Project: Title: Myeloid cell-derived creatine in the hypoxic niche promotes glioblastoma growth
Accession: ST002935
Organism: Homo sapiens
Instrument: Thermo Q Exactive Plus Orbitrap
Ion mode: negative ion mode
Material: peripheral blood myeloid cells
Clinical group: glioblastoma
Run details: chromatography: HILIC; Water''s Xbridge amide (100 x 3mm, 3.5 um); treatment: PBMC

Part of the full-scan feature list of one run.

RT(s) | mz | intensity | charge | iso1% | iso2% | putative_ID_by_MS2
331 | 92.0346 | 1.0e6 | - | - | - |
331 | 143.1078 | 8.5e5 | - | - | - |
333 | 116.0717 | 8.8e5 | - | - | - | C5H10NO2-
337 | 61.0180 | 2.4e6 | - | - | - |
337 | 128.0353 | 5.3e5 | - | - | - |
339 | 60.0171 | 3.9e6 | - | - | - |
339 | 73.0296 | 3.8e5 | - | - | - |
346 | 89.0247 | 2.3e6 | - | - | - |
346 | 96.9696 | 6.3e5 | - | - | - |
348 | 83.0254 | 9.0e5 | - | - | - |
350 | 60.0171 | 3.9e6 | - | - | - |
356 | 130.0874 | 1.2e6 | - | - | - | C6H12NO2-
360 | 60.0171 | 3.9e6 | - | - | - |
360 | 88.0406 | 1.5e6 | - | - | - |
360 | 120.0383 | 1.4e6 | - | - | - |
362 | 226.9965 | 4.0e6 | 1 | 7 | 32 |
362 | 208.9859 | 1.4e6 | - | - | - |
362 | 173.0092 | 5.4e5 | 1 | 6 | - | Dehydroascorbic acid, C6H6O6 [M-H]-
362 | 210.9830 | 4.8e5 | 1 | 7 | - |
362 | 142.9986 | 2.9e5 | - | - | - |
364 | 60.0171 | 4.0e6 | - | - | - |
370 | 96.9696 | 8.2e5 | 1 | 2 | - |
370 | 128.0353 | 6.3e5 | - | - | - |
370 | 84.0094 | 3.2e5 | - | - | - |
372 | 89.0247 | 2.8e6 | - | - | - |
372 | 92.0346 | 1.4e6 | - | - | - |
372 | 116.0717 | 1.0e6 | - | - | - | C5H10NO2-
372 | 121.0392 | 3.0e5 | - | - | - |
374 | 111.0200 | 3.8e5 | - | - | - |
378 | 114.0560 | 8.6e5 | - | - | - | C5H8NO2-
378 | 134.0473 | 4.8e5 | 1 | 10 | - | C5H4N5-
380 | 130.0874 | 1.3e6 | - | - | - |
384 | 92.0346 | 1.6e6 | - | - | - |
386 | 60.0171 | 3.8e6 | - | - | - |
388 | 116.0717 | 9.7e5 | - | - | - | C5H10NO2-
390 | 89.0247 | 3.1e6 | - | - | - |
390 | 92.0346 | 1.7e6 | - | - | - |
390 | 88.0406 | 1.7e6 | - | - | - |
390 | 120.0383 | 1.4e6 | - | - | - |
390 | 112.0516 | 8.9e5 | - | - | - |
390 | 137.0357 | 4.0e5 | - | - | - |
394 | 89.0247 | 3.1e6 | - | - | - |
396 | 134.8947 | 2.4e6 | - | - | - |
396 | 96.9696 | 2.1e6 | 1 | 1 | 36 |
396 | 61.0181 | 2.0e6 | - | - | - |
396 | 173.0043 | 7.4e5 | - | - | - |
396 | 136.8917 | 6.6e5 | - | - | - |
396 | 92.9279 | 3.7e5 | - | - | - |
396 | 135.8948 | 2.9e5 | - | - | - |
398 | 94.9250 | 9.3e5 | - | - | - |
398 | 94.9905 | 5.3e5 | - | - | - |
399 | 92.9280 | 1.5e6 | - | - | - |
399 | 208.9347 | 9.6e5 | - | - | - |
399 | 132.9464 | 6.3e5 | - | - | - |
399 | 96.9874 | 4.9e5 | - | - | - |
399 | 210.9317 | 3.5e5 | - | - | - |
401 | 108.9019 | 2.0e6 | - | - | - |
401 | 110.8989 | 1.4e6 | - | - | - |
401 | 130.0874 | 1.2e6 | - | - | - |
401 | 146.8668 | 2.7e5 | - | - | - |
403 | 94.9905 | 3.8e6 | - | - | - |
403 | 144.8698 | 2.8e5 | - | - | - |
407 | 92.0346 | 2.2e6 | - | - | - |
409 | 94.9905 | 7.1e6 | - | - | - |
409 | 72.9432 | 9.4e5 | - | - | - |
411 | 89.0247 | 4.5e6 | - | - | - |
415 | 96.9874 | 2.9e6 | 1 | 3 | - |
415 | 116.0353 | 6.0e5 | - | - | - |
417 | 142.0510 | 4.8e5 | - | - | - |
419 | 140.9759 | 1.2e6 | - | - | - |
419 | 129.0387 | 1.0e6 | - | - | - |
421 | 87.9728 | 1.2e6 | - | - | - |
421 | 89.9697 | 6.9e5 | - | - | - |
421 | 197.9732 | 4.6e5 | - | - | - |
421 | 125.9464 | 4.0e5 | - | - | - |
421 | 144.9700 | 3.9e5 | - | - | - |
421 | 329.4831 | 3.9e5 | - | - | - |
421 | 123.9493 | 3.6e5 | - | - | - |
423 | 72.9432 | 2.0e6 | - | - | - |
423 | 142.9729 | 1.2e6 | - | - | - |
423 | 195.9762 | 9.2e5 | - | - | - |
423 | 193.9791 | 7.5e5 | - | - | - |
423 | 462.9896 | 4.6e5 | - | - | - |
423 | 409.9866 | 4.4e5 | - | - | - |
423 | 356.9833 | 4.0e5 | - | - | - |
423 | 301.9827 | 3.8e5 | - | - | - |
423 | 328.4844 | 3.8e5 | - | - | - |
423 | 354.9862 | 3.7e5 | - | - | - |
423 | 330.4816 | 3.5e5 | - | - | - |
423 | 248.9794 | 3.2e5 | - | - | - |
425 | 70.9461 | 2.5e6 | - | - | - |
425 | 142.0510 | 6.6e5 | - | - | - |
425 | 126.9051 | 4.6e5 | - | - | - |
425 | 355.9848 | 4.2e5 | - | - | - |
425 | 74.9403 | 3.3e5 | - | - | - |
425 | 382.4863 | 2.7e5 | - | - | - |
427 | 128.0354 | 2.8e7 | 1 | 6 | 3 | C5H6NO3-
427 | 94.9905 | 8.3e6 | 1 | 2 | - |
427 | 164.0121 | 2.2e6 | 1 | 6 | 32 |
427 | 117.0193 | 1.9e6 | 1 | 9 | 7 | C4H5O4-
427 | 125.0011 | 7.3e5 | - | - | - |
427 | 80.9751 | 6.6e5 | - | - | - |
427 | 144.0303 | 5.9e5 | - | - | - |
427 | 61.9882 | 5.6e5 | - | - | - |
427 | 146.0459 | 3.0e5 | - | - | - | C5H8NO4-
429 | 89.0246 | 1.3e7 | - | - | - |
429 | 116.0353 | 1.3e6 | 1 | 6 | - |
429 | 158.0823 | 9.0e5 | 1 | 8 | - |
429 | 87.0089 | 8.1e5 | 1 | 4 | - |
429 | 144.0666 | 5.3e5 | 1 | 12 | - | C6H10NO3-
429 | 130.0510 | 5.0e5 | 1 | 10 | 40 | C5H8NO3-
429 | 160.0616 | 2.8e5 | - | - | - |
429 | 102.0195 | 2.7e5 | - | - | - |
431 | 89.0246 | 1.2e7 | - | - | - |
431 | 92.0346 | 6.9e6 | - | - | - |
431 | 60.0171 | 3.2e6 | - | - | - |
431 | 108.9019 | 2.0e6 | - | - | - |
431 | 129.0557 | 7.6e5 | 1 | 6 | 6 |
431 | 75.0089 | 7.4e5 | - | - | - |
431 | 98.9667 | 7.3e5 | - | - | - |
433 | 92.9280 | 1.6e6 | - | - | - |
433 | 94.9250 | 1.1e6 | - | - | - |
433 | 116.9725 | 9.4e5 | - | - | - |
433 | 132.9464 | 8.3e5 | - | - | - |
433 | 118.9696 | 3.0e5 | - | - | - |
435 | 88.0406 | 2.1e6 | 1 | 4 | - |
435 | 130.0873 | 1.8e6 | - | - | - | C6H12NO2-
437 | 120.0383 | 1.1e6 | - | - | - |
437 | 74.0249 | 5.6e5 | - | - | - |
437 | 101.0243 | 4.1e5 | - | - | - | C4H5O3-
437 | 115.0401 | 2.9e5 | - | - | - | C5H7O3-
439 | 134.8947 | 1.4e6 | - | - | - |
439 | 130.9573 | 1.3e6 | - | - | - |
439 | 173.0043 | 1.3e6 | 1 | 4 | 37 |
439 | 132.9544 | 5.0e5 | - | - | - |
439 | 136.8917 | 4.6e5 | - | - | - |
441 | 226.9965 | 2.7e6 | 1 | 7 | 30 |
441 | 61.0180 | 2.0e6 | - | - | - |
441 | 112.0516 | 6.9e5 | - | - | - |
441 | 103.0399 | 4.8e5 | - | - | - | C4H7O3-
441 | 199.0379 | 4.2e5 | - | - | - |
443 | 89.0247 | 2.4e7 | 1 | 3 | 1 |
443 | 96.9696 | 3.5e6 | 1 | 1 | 35 |
443 | 187.0421 | 1.2e6 | - | - | - |
443 | 210.9317 | 4.3e5 | - | - | - |
443 | 186.0457 | 2.8e5 | - | - | - |
445 | 208.9347 | 1.2e6 | - | - | - |
445 | 116.0717 | 1.1e6 | - | - | - | C5H10NO2-
445 | 75.0089 | 5.5e5 | - | - | - |
445 | 83.0254 | 5.3e5 | - | - | - |
449 | 130.0874 | 1.8e6 | - | - | - | C6H12NO2-
449 | 80.9751 | 7.4e5 | - | - | - |
449 | 189.0406 | 3.7e5 | - | - | - |
451 | 61.0180 | 1.2e6 | - | - | - |
453 | 165.0194 | 1.9e7 | 1 | 9 | - |
453 | 105.0192 | 5.4e6 | 1 | 3 | 1 | C3H5O4-
453 | 121.0295 | 2.4e6 | 1 | 7 | - |
453 | 127.0013 | 1.6e6 | 1 | 3 | - |
453 | 142.9753 | 1.5e6 | 1 | 4 | 7 |
453 | 112.9856 | 4.4e5 | - | - | - |
453 | 202.9875 | 4.3e5 | - | - | - |
453 | 82.9722 | 3.9e5 | - | - | - |
453 | 128.9596 | 3.5e5 | - | - | - |
453 | 140.9862 | 3.5e5 | - | - | - |
455 | 92.0346 | 4.5e6 | - | - | - |
457 | 96.9696 | 2.2e6 | - | - | - |
457 | 88.0406 | 2.0e6 | - | - | - |
459 | 127.0013 | 1.4e6 | - | - | - |
459 | 111.0200 | 6.3e5 | - | - | - |
467 | 88.0406 | 2.2e6 | - | - | - |
467 | 116.0717 | 1.0e6 | - | - | - | C5H10NO2-
467 | 114.0562 | 1.0e6 | - | - | - | C5H8NO2-
469 | 60.0171 | 3.4e6 | - | - | - |
471 | 74.0249 | 5.1e5 | - | - | - |
473 | 61.0180 | 2.0e6 | - | - | - |
473 | 112.0516 | 6.4e5 | - | - | - |
475 | 96.9696 | 2.5e6 | - | - | - |
475 | 98.9667 | 8.6e5 | - | - | - |
477 | 60.0171 | 3.4e6 | - | - | - |
481 | 105.0192 | 1.9e6 | - | - | - | C3H5O4-
485 | 96.9696 | 2.2e6 | - | - | - |
485 | 120.0383 | 1.3e6 | - | - | - |
485 | 208.9859 | 5.6e5 | 1 | 7 | 30 |
487 | 116.0717 | 1.1e6 | - | - | - | C5H10NO2-
495 | 83.0254 | 5.9e5 | - | - | - |
497 | 89.0247 | 7.1e6 | - | - | - |
497 | 105.0192 | 9.2e5 | - | - | - | C3H5O4-
499 | 92.0347 | 3.6e6 | - | - | - |
499 | 217.0031 | 1.8e6 | - | - | - |
499 | 130.0874 | 1.5e6 | - | - | - | C6H12NO2-
499 | 120.0383 | 1.4e6 | - | - | - |
501 | 112.0516 | 6.8e5 | - | - | - |
501 | 146.0459 | 2.9e5 | - | - | - |
505 | 116.0717 | 1.3e6 | - | - | - | C5H10NO2-
509 | 96.9696 | 2.3e6 | - | - | - |
511 | 165.0194 | 1.9e6 | 1 | 9 | - |
511 | 116.0717 | 1.3e6 | - | - | - | C5H10NO2-
513 | 124.0074 | 2.8e7 | 1 | 2 | 4 |
513 | 249.0221 | 5.7e5 | - | - | - |
513 | 221.9845 | 4.3e5 | - | - | - |
